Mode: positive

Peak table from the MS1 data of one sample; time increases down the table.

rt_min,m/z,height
5.23,743.195,3.0e1
5.23,112.021,2.6e1
5.24,186.952,2.9e1
5.24,105.035,2.0e1
5.24,773.156,1.6e1
5.25,171.997,1.4e1
5.26,141.963,3.9e1
5.26,130.010,1.9e1
5.28,741.152,2.1e1
5.29,497.101,6.6e1
5.29,469.022,2.4e1
5.29,1023.112,1.8e1
5.29,1530.147,7.1e1
5.29,1531.169,6.5e1
5.29,158.002,3.3e1
5.29,330.052,2.3e1
5.29,731.190,2.2e1
5.29,1479.218,1.9e1
5.29,631.059,1.8e1
5.29,541.078,1.6e1
5.30,525.088,6.2e1
5.30,493.619,3.4e1
5.31,592.005,6.6e1
5.31,523.217,3.7e1
5.31,509.093,2.7e1
5.33,558.034,2.5e1
5.34,141.959,3.5e1
5.34,351.052,2.9e1
5.34,211.092,1.7e1
5.35,102.017,2.7e1
5.36,130.009,1.7e1
5.36,521.188,1.5e1
5.36,994.202,1.2e1
5.39,141.964,2.8e1
5.39,115.970,1.6e1
5.40,835.197,6.9e1
5.40,520.192,5.7e1
5.40,867.189,2.4e1
5.40,110.021,1.4e1
5.40,816.122,1.2e1
5.42,112.022,2.1e1
5.44,520.200,4.8e1
5.44,114.974,1.2e1
5.46,660.145,3.8e1
5.46,112.018,2.0e1
5.47,491.084,4.2e1
5.48,141.960,3.7e1
5.48,392.224,2.5e1
5.48,182.966,1.5e1
5.49,441.174,3.0e1
5.51,128.958,4.7e1
5.51,745.148,6.7e1
5.51,833.154,5.2e1
5.51,171.992,1.4e1
5.52,331.063,6.3e1
5.52,773.185,4.2e1
5.52,746.140,3.2e1
5.52,111.984,2.2e1
5.52,169.974,1.5e1
5.53,714.147,7.6e1
5.53,755.188,5.8e1
5.53,671.139,4.8e1
5.54,760.145,4.5e1
5.55,285.158,3.2e1
5.55,713.206,1.2e1
5.56,128.954,4.3e1
5.56,592.158,2.8e1
5.56,115.971,1.5e1
5.57,110.024,1.8e1
5.58,271.181,6.4e1
5.58,635.238,4.8e1
5.58,741.139,2.0e1
5.61,112.019,2.3e1
5.63,468.208,2.7e1
5.63,681.125,1.2e1
5.64,182.971,1.3e1
5.65,169.977,1.5e1
5.66,158.001,3.6e1
5.67,100.514,1.4e1
5.67,771.175,6.8e1
5.67,139.985,1.2e1
5.69,568.134,4.3e1
5.70,112.964,1.5e1
5.71,186.955,3.7e1
5.72,515.213,3.8e1
5.72,711.128,3.8e1
5.72,579.091,6.4e1
5.72,110.021,1.6e1
5.74,115.967,1.9e1
5.75,916.385,2.2e1
5.75,130.010,2.2e1
5.76,171.989,1.5e1
5.77,331.063,5.9e1
5.78,331.191,1.4e1
5.78,114.971,1.3e1
5.78,102.018,1.8e1
5.80,741.146,1.5e1
5.81,579.095,6.3e1
5.82,141.957,3.0e1
5.83,1048.555,3.3e1
5.83,1213.248,1.6e1
5.84,719.153,2.3e1
5.84,801.157,1.2e1
5.85,113.968,6.7e1
5.86,569.092,1.8e1
5.87,493.097,1.8e1
5.89,100.513,1.2e1
5.89,139.040,5.0e1
5.89,1123.189,3.3e1
5.93,1285.734,6.1e1
5.93,158.003,3.5e1
5.93,341.125,2.5e1
5.94,1466.486,6.8e1
5.94,930.680,4.3e1
5.94,358.120,3.2e1
5.94,703.201,1.4e1
5.94,1473.026,1.4e1
5.94,1475.894,1.4e1
5.95,1286.225,2.9e1
5.97,115.969,1.7e1
5.99,110.022,1.8e1
6.00,130.969,6.0e1
6.01,1048.409,2.2e1
6.02,169.976,1.5e1
6.02,159.969,1.4e1
6.04,130.971,4.7e1
6.05,111.987,2.4e1
6.06,775.141,6.6e1
6.06,114.969,1.2e1
6.07,749.172,1.9e1
6.08,1498.350,1.4e1
6.09,761.135,3.0e1
6.10,186.955,4.2e1
6.11,690.159,5.9e1
6.12,112.962,2.0e1
6.12,169.982,1.5e1
6.12,100.512,1.3e1
6.13,130.970,5.5e1
6.13,1469.400,1.3e1
6.15,130.969,5.8e1
6.16,797.199,2.2e1
6.16,102.020,2.1e1
6.18,141.959,4.0e1
6.18,114.977,1.3e1
6.22,110.022,2.3e1
6.22,130.013,1.7e1
6.23,557.126,7.7e1
6.23,659.139,3.9e1
6.23,342.295,2.6e1
6.23,801.150,1.8e1
6.24,559.124,1.5e1
6.27,186.952,4.0e1
6.27,141.963,3.5e1
6.27,102.014,1.2e1
6.27,112.964,2.0e1
6.28,331.064,3.6e1
6.28,115.973,1.4e1
6.28,143.962,1.2e1
6.30,111.983,2.2e1
6.33,714.236,6.1e1
6.33,302.247,3.8e1
6.33,463.279,3.3e1
6.33,283.228,3.3e1
6.35,1463.386,1.4e1
6.37,442.237,4.5e1
6.37,447.194,4.2e1
6.37,478.117,3.4e1
6.38,111.988,2.0e1
6.38,171.990,1.8e1
6.39,141.962,4.0e1
6.40,1579.291,7.3e1
6.40,778.157,6.3e1
6.40,659.070,1.5e1
6.41,547.251,6.5e1
6.41,556.118,6.1e1
6.41,255.203,4.1e1
6.41,832.081,3.1e1
6.41,281.217,2.8e1
6.42,154.993,1.6e1
6.42,115.968,1.3e1
6.44,128.954,6.4e1
6.44,186.956,3.7e1
6.44,102.020,1.6e1
6.44,1469.264,1.3e1
6.45,130.971,5.0e1
6.47,729.145,5.3e1
6.47,112.016,2.7e1
6.48,166.089,4.3e1
6.48,321.168,2.8e1
6.49,169.978,2.0e1
6.49,100.512,1.4e1
6.50,186.952,3.3e1
6.50,102.014,1.6e1
6.52,130.010,2.1e1
6.54,130.969,6.7e1
6.55,699.135,3.4e1
6.55,130.013,1.9e1
6.59,186.957,3.2e1
6.61,301.244,3.4e1
6.61,764.336,2.8e1
